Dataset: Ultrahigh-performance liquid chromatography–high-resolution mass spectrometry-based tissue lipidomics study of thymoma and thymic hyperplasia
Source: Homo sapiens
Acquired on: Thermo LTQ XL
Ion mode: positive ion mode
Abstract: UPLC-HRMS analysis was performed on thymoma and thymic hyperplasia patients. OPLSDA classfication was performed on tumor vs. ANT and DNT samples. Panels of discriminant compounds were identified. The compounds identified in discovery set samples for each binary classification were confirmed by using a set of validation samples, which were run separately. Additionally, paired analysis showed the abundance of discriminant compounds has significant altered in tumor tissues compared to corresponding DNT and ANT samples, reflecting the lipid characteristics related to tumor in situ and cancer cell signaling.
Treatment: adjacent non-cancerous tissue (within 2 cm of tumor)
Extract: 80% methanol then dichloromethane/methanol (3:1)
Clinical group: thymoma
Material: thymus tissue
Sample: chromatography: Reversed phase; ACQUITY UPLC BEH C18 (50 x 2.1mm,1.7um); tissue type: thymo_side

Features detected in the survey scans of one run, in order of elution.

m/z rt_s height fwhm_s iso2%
485.466 810 7.6e3 43 -
664.586 812 1.4e4 19 -
338.331 812 8.3e3 23 -
199.979 815 7.4e3 11 -
384.363 818 1.2e4 11 -
630.617 819 2.1e4 18 -
198.105 820 1.3e4 11 -
813.618 823 1.9e4 25 -
813.590 823 1.3e4 26 -
1134.787 823 9.4e3 34 -
813.718 824 6.7e4 13 -
813.650 824 5.6e4 13 17
813.756 824 2.5e4 11 -
813.612 824 2.0e4 16 -
813.660 825 6.5e4 18 -
813.585 825 1.5e4 11 -
104.070 825 1.4e4 64 -
897.634 825 1.2e4 14 -
813.529 825 8.7e3 11 -
426.319 826 2.3e4 12 -
814.642 826 1.8e4 6 -
852.682 826 1.6e4 24 26
199.973 826 9.0e3 7 -
825.662 826 8.2e3 16 -
1017.627 826 7.6e3 6 -
203.424 827 1.5e4 18 -
338.330 827 1.5e4 8 -
815.720 827 1.2e4 11 -
974.738 827 9.8e3 9 -
385.341 827 7.8e3 8 -
203.675 827 7.2e3 20 -
815.730 827 7.1e3 11 -
835.664 828 6.1e4 18 10
883.645 828 2.4e4 13 21
152.071 828 8.7e3 39 -
813.728 829 4.6e4 11 -
813.629 829 2.2e4 14 -
813.766 829 1.9e4 16 -
813.575 829 1.2e4 12 -
814.811 829 7.3e3 10 -
